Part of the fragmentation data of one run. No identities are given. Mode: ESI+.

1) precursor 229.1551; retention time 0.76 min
229.157 [1.00];
209.002 [0.11];
207.021 [0.15];
181.039 [0.13];
171.098 [0.10];
169.034 [0.15];
159.970 [0.05];
157.987 [0.12];
157.027 [0.11];
151.034 [0.20];
142.993 [0.07];
141.958 [0.36];
140.963 [0.13];
138.110 [0.15];
128.950 [0.08];
125.057 [0.12];
108.911 [0.09];
84.959 [0.16]

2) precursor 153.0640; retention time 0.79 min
153.064 [1.00];
136.039 [0.17];
133.926 [0.05];
128.985 [0.12];
126.008 [0.09];
125.058 [0.10];
123.008 [0.11];
113.964 [0.12];
111.045 [0.13];
110.060 [0.11];
93.033 [0.14];
88.041 [0.14]

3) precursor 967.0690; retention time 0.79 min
924.011 [0.08];
923.852 [0.11];
923.007 [0.23];
922.008 [1.00];
891.953 [0.07];
873.716 [0.07];
789.990 [0.35];
782.720 [0.08];
767.969 [0.07];
767.335 [0.09];
765.786 [0.07];
715.879 [0.08];
703.788 [0.08];
678.961 [0.07];
645.143 [0.08];
604.335 [0.12];
601.392 [0.08];
586.944 [0.09];
544.907 [0.08];
538.653 [0.07];
486.956 [0.07];
442.973 [0.09];
426.704 [0.07];
418.878 [0.07];
413.933 [0.08];
369.119 [0.12];
357.064 [0.08];
339.947 [0.10];
319.971 [0.06];
266.933 [0.10];
263.945 [0.07];
245.945 [0.13];
239.089 [0.09];
229.916 [0.12];
210.053 [0.10];
167.054 [0.10]

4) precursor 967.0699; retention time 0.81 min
962.590 [0.09];
923.019 [0.37];
922.008 [1.00];
921.808 [0.07];
836.018 [0.07];
831.005 [0.10];
743.446 [0.10];
734.840 [0.15];
728.911 [0.08];
678.960 [0.11];
677.975 [0.14];
675.976 [0.10];
673.085 [0.11];
666.044 [0.09];
657.938 [0.06];
594.953 [0.07];
565.971 [0.06];
493.021 [0.10];
452.951 [0.07];
439.970 [0.09];
433.931 [0.06];
427.812 [0.11];
389.930 [0.08];
342.998 [0.08];
342.918 [0.16];
341.936 [0.06];
326.732 [0.09];
318.924 [0.12];
273.927 [0.10];
250.907 [0.08];
247.931 [0.07];
229.920 [0.11];
208.961 [0.11];
155.983 [0.08];
116.891 [0.06];
115.016 [0.08]

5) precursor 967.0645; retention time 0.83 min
950.494 [0.11];
930.613 [0.05];
925.054 [0.08];
923.093 [0.08];
923.017 [0.14];
922.013 [1.00];
904.464 [0.10];
852.258 [0.06];
812.742 [0.07];
788.764 [0.05];
785.042 [0.06];
753.577 [0.13];
697.976 [0.08];
661.124 [0.07];
646.976 [0.06];
636.980 [0.06];
602.024 [0.09];
503.988 [0.05];
473.936 [0.11];
454.927 [0.06];
447.118 [0.06];
384.903 [0.09];
374.984 [0.08];
360.030 [0.11];
355.076 [0.08];
351.977 [0.07];
347.117 [0.09];
321.929 [0.06];
320.927 [0.05];
261.047 [0.06];
236.950 [0.08];
229.923 [0.08];
225.925 [0.05];
209.989 [0.06];
156.884 [0.07];
135.000 [0.10]

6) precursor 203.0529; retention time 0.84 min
203.055 [1.00];
199.015 [0.07];
179.976 [0.05];
179.018 [0.14];
179.001 [0.22];
177.972 [0.09];
163.113 [0.08];
163.035 [0.16];
160.995 [0.20];
160.969 [0.10];
159.970 [0.64];
158.958 [0.10];
158.013 [0.18];
146.068 [0.15];
145.064 [0.19];
145.017 [0.29];
144.993 [0.07];
143.963 [0.20];
142.997 [0.09];
142.979 [0.24];
141.957 [0.32];
140.003 [0.11];
136.955 [0.16];
136.890 [0.12];
131.961 [0.10];
120.996 [0.13];
120.945 [0.12];
119.938 [0.11];
118.942 [0.41];
115.079 [0.11];
113.963 [0.20];
97.968 [0.07];
90.947 [0.12];
84.961 [0.21];
83.951 [0.15]

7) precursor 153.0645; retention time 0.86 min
153.066 [1.00];
143.020 [0.10];
140.890 [0.15];
136.038 [0.11];
126.055 [0.18];
111.042 [0.05];
109.062 [0.17];
108.040 [0.12]

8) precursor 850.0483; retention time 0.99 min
850.046 [0.31];
809.973 [0.06];
809.022 [0.14];
808.000 [1.00];
774.665 [0.05];
732.753 [0.04];
693.419 [0.05];
675.982 [0.08];
673.022 [0.04];
669.085 [0.04];
563.965 [0.05];
543.952 [0.08];
451.948 [0.07];
388.378 [0.04];
387.432 [0.06];
375.241 [0.04];
346.021 [0.05];
329.987 [0.04];
320.915 [0.09];
319.935 [0.10];
299.918 [0.08];
288.004 [0.04];
247.924 [0.04];
245.934 [0.07];
243.936 [0.05];
237.970 [0.08];
236.962 [0.06];
232.918 [0.05];
228.910 [0.06];
227.925 [0.11];
225.927 [0.04];
210.928 [0.04];
204.058 [0.05];
166.031 [0.05];
165.944 [0.04];
162.968 [0.04]

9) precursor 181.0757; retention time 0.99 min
181.075 [0.22];
177.982 [0.06];
175.980 [0.09];
171.961 [0.13];
165.044 [0.05];
159.970 [1.00];
158.982 [0.06];
157.975 [0.05];
156.997 [0.05];
155.069 [0.07];
149.975 [0.07];
141.958 [0.64];
140.948 [0.07];
140.047 [0.06];
140.028 [0.10];
139.980 [0.11];
139.961 [0.21];
138.064 [0.15];
137.057 [0.07];
136.076 [0.12];
131.974 [0.19];
130.961 [0.07];
128.946 [0.06];
119.053 [0.11];
118.981 [0.09];
115.977 [0.17];
113.963 [0.08];
113.041 [0.11];
100.931 [0.07];
99.953 [0.08];
98.973 [0.08];
97.967 [0.14];
95.978 [0.08];
89.058 [0.08];
88.933 [0.09];
84.959 [0.11]

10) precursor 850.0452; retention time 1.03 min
850.045 [0.11];
809.982 [0.03];
809.001 [0.15];
808.001 [1.00];
807.939 [0.03];
786.710 [0.04];
675.972 [0.07];
668.077 [0.04];
656.938 [0.04];
639.247 [0.03];
632.027 [0.04];
579.902 [0.03];
563.971 [0.05];
550.966 [0.03];
523.956 [0.11];
480.742 [0.04];
442.873 [0.04];
441.920 [0.05];
431.942 [0.05];
411.943 [0.04];
410.929 [0.03];
391.926 [0.04];
365.009 [0.03];
320.911 [0.03];
317.942 [0.03];
307.948 [0.04];
290.111 [0.05];
269.933 [0.04];
249.904 [0.04];
245.939 [0.03];
244.925 [0.03];
229.923 [0.04];
228.906 [0.03];
212.914 [0.12];
185.947 [0.03];
175.985 [0.04]

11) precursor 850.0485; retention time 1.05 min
850.054 [0.45];
809.005 [0.15];
808.209 [0.04];
808.004 [1.00];
742.510 [0.05];
685.439 [0.07];
675.989 [0.07];
659.476 [0.04];
658.864 [0.06];
563.970 [0.08];
563.872 [0.04];
520.207 [0.05];
519.858 [0.06];
516.058 [0.04];
503.941 [0.05];
471.980 [0.09];
431.325 [0.06];
411.939 [0.05];
359.935 [0.04];
346.973 [0.05];
338.912 [0.06];
299.925 [0.04];
261.966 [0.04];
250.921 [0.08];
248.912 [0.04];
245.952 [0.06];
243.942 [0.04];
227.122 [0.04];
210.045 [0.04];
188.069 [0.04];
187.228 [0.05];
175.980 [0.05];
167.938 [0.10];
166.091 [0.06];
155.969 [0.04];
132.993 [0.04]

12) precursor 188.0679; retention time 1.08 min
188.071 [1.00];
182.906 [0.07];
181.948 [0.28];
165.981 [0.08];
163.963 [0.13];
159.969 [0.17];
145.066 [0.13];
143.995 [0.10];
130.969 [0.16];
125.990 [0.14];
121.960 [0.14];
105.930 [0.05];
97.992 [0.19];
84.962 [0.19]

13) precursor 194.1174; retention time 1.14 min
194.121 [1.00];
169.116 [0.05];
167.007 [0.16];
163.033 [0.11];
153.949 [0.16];
135.043 [0.51];
120.047 [0.15];
117.095 [0.16];
111.934 [0.16]

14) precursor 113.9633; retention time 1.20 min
113.962 [1.00];
97.932 [0.06]

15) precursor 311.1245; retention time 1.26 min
311.125 [1.00];
294.109 [0.13];
294.084 [0.13];
285.282 [0.07];
271.267 [0.06];
271.075 [0.07];
270.091 [0.06];
266.987 [0.06];
255.047 [0.10];
249.144 [0.07];
249.099 [0.06];
229.016 [0.06];
227.015 [0.07];
226.977 [0.08];
226.868 [0.05];
221.123 [0.05];
215.022 [0.05];
202.084 [0.12];
193.158 [0.07];
186.105 [0.06];
182.083 [0.51];
180.930 [0.06];
179.183 [0.08];
167.113 [0.07];
166.064 [0.06];
165.053 [0.39];
147.073 [0.06];
147.045 [0.10];
137.083 [0.06];
136.075 [0.44];
135.039 [0.08];
132.082 [0.09];
123.042 [0.07];
119.050 [0.12];
92.053 [0.06];
83.085 [0.07]

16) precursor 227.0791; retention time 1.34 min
227.082 [1.00];
223.046 [0.05];
212.114 [0.14];
210.063 [0.11];
205.014 [0.07];
202.975 [0.11];
189.001 [0.10];
188.981 [0.08];
185.979 [0.15];
183.137 [0.11];
183.017 [0.11];
181.058 [0.13];
179.110 [0.10];
179.024 [0.08];
175.007 [0.08];
166.999 [0.09];
166.956 [0.11];
163.942 [0.07];
159.071 [0.05];
157.994 [0.10];
142.120 [0.05];
141.968 [0.10];
140.003 [0.08];
138.066 [0.09];
125.980 [0.08];
123.079 [0.10];
121.085 [0.14];
117.052 [0.08];
113.965 [0.07];
89.938 [0.05];
88.951 [0.14];
84.958 [0.08]

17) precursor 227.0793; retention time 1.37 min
227.080 [1.00];
211.110 [0.22];
210.049 [0.06];
203.017 [0.08];
185.056 [0.12];
184.997 [0.15];
182.055 [0.07];
181.950 [0.08];
171.033 [0.08];
166.060 [0.11];
163.942 [0.06];
160.973 [0.07];
145.908 [0.04];
145.009 [0.09];
144.080 [0.07];
141.974 [0.09];
130.084 [0.12];
129.996 [0.10];
128.948 [0.07];
125.984 [0.07];
113.965 [0.10];
111.014 [0.07];
97.970 [0.11];
84.957 [0.14]

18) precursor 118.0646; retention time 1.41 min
118.065 [1.00];
113.962 [0.01];
107.021 [0.02];
95.028 [0.02];
91.055 [0.03];
87.005 [0.02];
78.994 [0.02];
76.932 [0.01]

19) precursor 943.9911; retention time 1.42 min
943.998 [1.00];
888.106 [0.08];
887.212 [0.09];
707.185 [0.12];
702.222 [0.08];
662.104 [0.09];
655.200 [0.09];
638.167 [0.08];
619.477 [0.11];
615.541 [0.10];
594.620 [0.08];
569.124 [0.10];
551.172 [0.08];
541.019 [0.08];
537.044 [0.08];
499.032 [0.09];
498.545 [0.14];
474.104 [0.11];
462.083 [0.10];
451.108 [0.11];
432.185 [0.11];
396.962 [0.10];
368.453 [0.10];
321.049 [0.09];
304.070 [0.10];
279.063 [0.10];
262.071 [0.09];
243.000 [0.13];
227.080 [0.40];
206.097 [0.09];
205.099 [0.18];
205.068 [0.10];
188.071 [0.44];
188.013 [0.08];
172.004 [0.09];
146.057 [0.13]

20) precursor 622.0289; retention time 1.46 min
622.028 [1.00];
595.942 [0.02];
541.018 [0.02];
540.003 [0.16];
501.154 [0.02];
495.999 [0.02];
477.989 [0.05];
475.998 [0.02];
455.995 [0.03];
430.987 [0.02];
415.978 [0.02];
413.976 [0.02];
406.059 [0.02];
393.971 [0.05];
391.980 [0.03];
351.956 [0.04];
336.965 [0.02];
331.957 [0.03];
329.961 [0.03];
311.951 [0.03];
291.936 [0.02];
288.914 [0.04];
287.947 [0.03];
274.932 [0.03];
269.937 [0.05];
263.054 [0.02];
246.921 [0.03];
245.939 [0.06];
228.912 [0.02];
228.081 [0.02];
227.922 [0.05];
227.083 [0.02];
225.929 [0.04];
212.912 [0.02];
186.960 [0.03];
165.941 [0.03]

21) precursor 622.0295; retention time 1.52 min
622.030 [1.00];
578.802 [0.02];
558.021 [0.02];
557.996 [0.02];
540.002 [0.10];
477.990 [0.04];
475.996 [0.03];
455.992 [0.04];
431.992 [0.02];
414.959 [0.02];
413.983 [0.04];
372.946 [0.03];
352.948 [0.02];
349.968 [0.02];
341.069 [0.02];
332.935 [0.02];
331.948 [0.03];
329.962 [0.02];
316.921 [0.02];
311.946 [0.03];
309.945 [0.03];
289.938 [0.02];
288.991 [0.02];
287.951 [0.05];
269.934 [0.02];
267.945 [0.02];
248.911 [0.02];
247.936 [0.02];
246.917 [0.02];
245.935 [0.04];
244.921 [0.03];
243.940 [0.02];
228.916 [0.02];
227.925 [0.02];
205.916 [0.02];
158.975 [0.02]

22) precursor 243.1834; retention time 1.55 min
243.181 [1.00];
232.039 [0.12];
226.010 [0.14];
219.050 [0.11];
203.254 [0.11];
202.107 [0.09];
186.037 [0.19];
185.980 [0.09];
185.078 [0.15];
184.167 [0.12];
184.062 [0.15];
181.950 [0.12];
175.035 [0.11];
163.032 [0.08];
160.988 [0.12];
158.969 [0.14];
156.974 [0.17];
156.109 [0.08];
147.075 [0.14];
146.976 [0.12];
144.079 [0.12];
139.038 [0.04];
130.969 [0.23];
124.049 [0.12];
123.114 [0.32];
115.981 [0.11];
113.964 [0.27];
109.067 [0.14];
103.095 [0.13];
102.091 [0.53];
90.946 [0.09];
85.024 [0.12];
84.045 [0.31]

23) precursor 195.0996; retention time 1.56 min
195.100 [1.00];
182.988 [0.06];
161.009 [0.04];
150.087 [0.07];
146.973 [0.07];
140.067 [0.12];
135.043 [0.08];
126.997 [0.06];
124.999 [0.04];
116.987 [0.07];
115.065 [0.07]

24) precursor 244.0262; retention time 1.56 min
244.025 [0.48];
241.061 [0.20];
222.978 [0.14];
219.093 [0.18];
208.859 [0.09];
201.098 [0.09];
188.076 [0.19];
184.981 [0.17];
184.057 [0.20];
162.059 [0.16];
159.046 [0.20];
146.061 [0.70];
141.021 [0.14];
133.986 [0.12];
129.108 [0.15];
126.021 [0.20];
123.117 [0.61];
118.067 [0.34];
113.964 [0.31];
103.096 [0.43];
103.074 [0.13];
102.949 [0.19];
102.092 [1.00];
97.966 [0.31];
95.087 [0.08];
85.029 [0.41];
84.958 [0.05];
84.078 [0.17]

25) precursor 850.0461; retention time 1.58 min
850.049 [0.22];
845.907 [0.03];
809.002 [0.16];
808.003 [1.00];
807.661 [0.03];
806.197 [0.04];
792.772 [0.03];
791.990 [0.04];
757.127 [0.04];
742.776 [0.03];
675.989 [0.05];
655.971 [0.03];
635.983 [0.05];
604.521 [0.05];
585.599 [0.04];
568.810 [0.05];
535.068 [0.04];
531.382 [0.04];
453.025 [0.04];
359.956 [0.04];
319.946 [0.03];
317.942 [0.04];
316.036 [0.04];
306.925 [0.03];
299.931 [0.07];
288.990 [0.04];
254.968 [0.03];
248.918 [0.05];
247.924 [0.07];
245.943 [0.06];
243.945 [0.03];
230.925 [0.04];
227.922 [0.04];
195.992 [0.04];
185.950 [0.03];
175.985 [0.11]

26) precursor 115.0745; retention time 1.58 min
115.076 [0.86];
100.940 [0.80];
97.065 [1.00]

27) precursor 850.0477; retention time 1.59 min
850.042 [0.25];
831.098 [0.04];
809.008 [0.22];
808.002 [1.00];
722.766 [0.04];
721.948 [0.04];
696.999 [0.04];
683.107 [0.07];
675.988 [0.04];
653.989 [0.04];
610.916 [0.04];
548.591 [0.04];
535.980 [0.04];
482.019 [0.04];
472.039 [0.04];
448.978 [0.04];
447.909 [0.04];
443.516 [0.04];
411.933 [0.04];
391.931 [0.04];
379.068 [0.04];
348.912 [0.04];
340.942 [0.04];
329.983 [0.04];
326.072 [0.06];
282.959 [0.04];
269.125 [0.04];
255.111 [0.04];
246.913 [0.04];
245.934 [0.07];
234.962 [0.04];
227.934 [0.05];
219.101 [0.04];
212.915 [0.05];
175.032 [0.04];
164.961 [0.04]

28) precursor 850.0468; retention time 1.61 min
850.042 [0.21];
846.806 [0.04];
809.003 [0.16];
808.000 [1.00];
807.933 [0.14];
696.036 [0.03];
693.993 [0.05];
675.960 [0.06];
656.017 [0.03];
635.964 [0.03];
622.036 [0.05];
598.403 [0.04];
573.972 [0.05];
559.529 [0.04];
550.079 [0.04];
541.059 [0.05];
540.801 [0.04];
516.078 [0.04];
473.304 [0.05];
408.999 [0.05];
399.937 [0.04];
396.926 [0.03];
374.071 [0.04];
350.016 [0.04];
340.909 [0.04];
319.930 [0.04];
319.027 [0.04];
318.935 [0.04];
308.961 [0.04];
266.930 [0.03];
256.970 [0.04];
245.932 [0.04];
177.983 [0.03];
175.984 [0.08];
175.013 [0.05];
157.019 [0.04]

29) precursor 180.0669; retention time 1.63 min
180.064 [0.14];
177.963 [0.05];
165.053 [0.08];
163.069 [0.05];
159.965 [0.08];
157.975 [0.06];
139.977 [0.09];
139.959 [0.13];
138.035 [0.07];
137.921 [0.05];
134.954 [0.07];
134.023 [0.06];
125.052 [0.05];
105.033 [1.00];
102.016 [0.07];
86.935 [0.07];
83.020 [0.07]

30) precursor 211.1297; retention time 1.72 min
211.133 [1.00];
209.039 [0.07];
199.094 [0.07];
192.064 [0.07];
189.997 [0.06];
186.993 [0.05];
180.076 [0.05];
179.017 [0.07];
171.999 [0.11];
170.015 [0.06];
167.070 [0.05];
152.956 [0.08];
144.970 [0.04];
137.978 [0.05];
129.932 [0.06];
125.984 [0.06];
116.934 [0.07];
98.987 [0.07]

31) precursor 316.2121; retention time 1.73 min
316.208 [1.00];
314.117 [0.14];
300.025 [0.06];
294.123 [0.05];
291.980 [0.15];
281.126 [0.10];
281.084 [0.10];
280.120 [0.08];
278.033 [0.13];
264.044 [0.13];
257.244 [0.09];
255.238 [0.06];
255.112 [0.19];
254.117 [0.07];
251.023 [0.22];
237.160 [0.19];
233.992 [0.11];
231.043 [0.09];
214.108 [0.09];
213.915 [0.11];
211.093 [0.08];
201.975 [0.06];
185.118 [0.06];
185.078 [0.09];
171.098 [0.07];
169.103 [0.12];
165.066 [0.09];
161.023 [0.10];
143.000 [0.12];
139.105 [0.15];
123.106 [0.09];
123.042 [0.14];
115.038 [0.19];
107.088 [0.13];
102.092 [0.37]

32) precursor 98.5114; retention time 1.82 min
97.008 [0.24];
87.004 [1.00];
81.937 [0.13]

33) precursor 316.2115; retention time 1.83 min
316.213 [1.00];
314.198 [0.06];
293.032 [0.05];
291.039 [0.04];
284.065 [0.12];
282.103 [0.06];
278.226 [0.10];
275.122 [0.08];
273.123 [0.13];
270.112 [0.09];
263.177 [0.10];
257.849 [0.06];
257.252 [0.17];
257.009 [0.12];
256.119 [0.05];
255.110 [0.34];
247.080 [0.06];
245.046 [0.09];
240.088 [0.08];
235.054 [0.08];
227.119 [0.10];
225.102 [0.10];
206.133 [0.11];
196.886 [0.11];
190.096 [0.08];
183.912 [0.09];
180.973 [0.07];
175.093 [0.06];
171.101 [0.12];
158.977 [0.15];
151.066 [0.05];
145.062 [0.09];
128.105 [0.07];
105.034 [0.13];
102.090 [0.14];
85.028 [0.18]

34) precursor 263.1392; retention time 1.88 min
263.136 [1.00];
245.216 [0.03];
239.079 [0.06];
228.140 [0.06];
227.135 [0.03];
222.180 [0.08];
219.058 [0.06];
217.142 [0.05];
210.952 [0.04];
204.044 [0.05];
203.108 [0.03];
197.985 [0.06];
187.996 [0.05];
179.080 [0.07];
169.078 [0.06];
163.086 [0.09];
147.016 [0.06];
145.066 [0.06];
143.078 [0.07];
127.050 [0.07];
126.054 [0.06];
117.067 [0.07];
116.071 [0.09];
101.057 [0.05];
97.064 [0.07]

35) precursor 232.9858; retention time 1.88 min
232.985 [1.00];
210.961 [0.10];
197.099 [0.13];
195.957 [0.13];
190.949 [0.08];
187.999 [0.05];
187.066 [0.10];
187.037 [0.08];
172.110 [0.08];
172.039 [0.10];
154.035 [0.11];
145.020 [0.21];
143.996 [0.13];
131.162 [0.07];
130.940 [0.14];
129.050 [0.09];
118.943 [0.08];
116.960 [0.11];
109.059 [0.06]

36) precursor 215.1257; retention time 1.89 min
199.129 [0.38];
199.108 [0.65];
198.104 [0.55];
193.004 [1.00];
174.993 [0.47];
155.072 [0.65];
144.958 [0.58];
139.069 [0.36];
138.981 [0.56];
136.070 [0.22];
134.964 [0.75];
131.928 [0.73];
128.988 [0.40];
127.978 [0.58];
127.038 [0.78];
119.087 [0.64];
115.955 [0.67];
113.961 [0.75];
97.066 [0.42];
95.085 [0.75];
79.027 [0.80]

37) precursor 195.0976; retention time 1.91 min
181.049 [0.26];
165.091 [0.29];
152.993 [0.28];
148.074 [0.19];
141.089 [0.12];
138.067 [1.00];
135.045 [0.59];
127.038 [0.23];
122.059 [0.29]

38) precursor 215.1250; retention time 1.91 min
215.125 [1.00];
204.000 [0.10];
200.036 [0.06];
200.003 [0.13];
199.096 [0.06];
197.074 [0.09];
181.085 [0.10];
171.031 [0.06];
159.966 [0.03];
143.998 [0.05];
143.044 [0.04];
139.070 [0.06];
133.033 [0.08];
130.066 [0.11];
120.022 [0.10]

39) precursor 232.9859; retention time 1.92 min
232.985 [1.00];
215.074 [0.02];
207.991 [0.07];
204.101 [0.07];
191.021 [0.09];
171.038 [0.05];
163.020 [0.05];
153.030 [0.22];
125.989 [0.06];
124.107 [0.06];
109.062 [0.06];
107.019 [0.06];
84.958 [0.09]

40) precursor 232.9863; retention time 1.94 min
232.986 [1.00];
211.050 [0.07];
210.960 [0.05];
205.076 [0.07];
197.082 [0.07];
181.038 [0.05];
174.963 [0.05];
171.042 [0.06];
167.066 [0.09];
165.982 [0.04];
163.028 [0.05];
162.006 [0.07];
155.111 [0.06];
153.034 [0.16];
145.033 [0.05];
125.984 [0.10];
124.092 [0.04];
106.991 [0.04]

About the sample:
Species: Homo sapiens
Instrument: maXis 4G
Preparation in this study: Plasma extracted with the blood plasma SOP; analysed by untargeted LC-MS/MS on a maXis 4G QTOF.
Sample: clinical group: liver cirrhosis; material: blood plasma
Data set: Nobel twin study blood plasma
MassIVE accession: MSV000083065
